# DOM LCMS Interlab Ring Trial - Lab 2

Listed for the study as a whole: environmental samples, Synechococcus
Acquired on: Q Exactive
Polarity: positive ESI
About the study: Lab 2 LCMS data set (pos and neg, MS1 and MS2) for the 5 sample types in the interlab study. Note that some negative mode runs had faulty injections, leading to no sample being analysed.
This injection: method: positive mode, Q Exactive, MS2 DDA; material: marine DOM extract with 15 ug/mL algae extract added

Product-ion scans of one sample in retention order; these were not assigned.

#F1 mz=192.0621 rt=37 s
82.0137	14
86.9927	31
100.0245	124
105.0034	77
110.0086	57
118.0350	66
123.0139	25
128.0191	999
146.0297	282
151.0351	46

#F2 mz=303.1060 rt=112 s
60.0446	7
70.0651	10
74.0601	12
84.0445	15
84.0811	8
85.0288	8
86.0964	9
95.0495	9
98.0605	12
99.0443	7
100.0762	8
110.0601	9
111.0445	10
112.0762	9
116.0708	13
124.0759	9
128.0705	10
135.0441	12
138.0549	8
140.0706	12
152.0708	17
166.0859	9
167.0696	11
167.0817	25
170.0808	14
177.0915	8
186.0222	20
194.0813	18
198.0751	8
204.0850	11
209.0922	13
243.1348	8
271.0786	7
271.1298	14
285.1201	9
303.1050	999

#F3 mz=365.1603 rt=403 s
93.0705	142
95.0859	148
109.0652	144
119.0859	145
120.0810	347
121.1014	149
123.0804	159
157.1010	144
159.1168	138
173.0966	137
185.0963	188
189.0906	144
199.1117	162
203.1062	149
213.0915	163
227.1072	252
231.1016	176
245.1173	273
255.1018	161
259.1334	237
269.1188	144
273.1124	246
273.1487	139
287.1280	343
287.1642	203
291.1237	143
305.1389	342
315.1227	206
315.1594	153
319.1542	181
329.1758	136
333.1338	326
333.1705	212
347.1486	220
347.1857	317
365.1574	999

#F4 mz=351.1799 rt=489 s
59.0493	84
81.0701	62
93.0703	47
95.0858	81
97.0652	57
99.0444	47
107.0859	59
109.0650	56
109.1014	67
119.0854	55
121.1013	69
123.0806	115
133.1017	50
145.1012	55
157.1014	50
171.1162	58
179.1056	49
213.1269	63
227.1074	50
231.1382	62
241.1222	70
245.1160	62
245.1543	63
259.1325	91
273.1487	122
287.1266	49
289.2153	49
291.1593	101
301.1439	71
301.1801	56
305.1750	46
319.1540	123
319.2370	87
333.1699	67
333.2068	88
351.1782	999

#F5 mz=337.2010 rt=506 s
58.0653	80
69.0700	53
81.0701	63
86.0965	96
93.0703	87
95.0859	65
97.0650	62
99.0445	54
107.0861	70
109.0651	64
109.1014	68
119.0858	67
121.1012	73
123.0806	126
133.1010	55
137.0960	55
147.1168	48
149.0959	49
153.0910	72
161.0961	49
189.1267	50
199.1120	48
217.1224	70
227.1437	48
231.1374	54
245.1180	59
245.1536	142
259.1320	62
259.1699	73
273.1487	61
277.1802	90
287.1645	78
305.1388	64
305.1754	157
319.1911	81
337.1997	999

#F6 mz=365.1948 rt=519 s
69.0699	54
81.0700	60
93.0700	54
95.0494	58
95.0857	61
97.0650	66
107.0858	98
109.0650	78
109.1017	62
111.0806	56
119.0858	80
121.1012	78
123.0804	116
123.1170	53
133.1012	58
135.0803	52
137.0961	65
145.1013	57
147.0802	54
149.0963	50
159.1168	56
171.1167	52
185.1328	55
213.1276	50
227.1440	62
245.1542	64
255.1374	66
273.1486	93
287.1643	80
305.1757	118
315.1592	55
315.1958	55
319.1904	84
333.1698	146
347.1846	57
365.1935	999
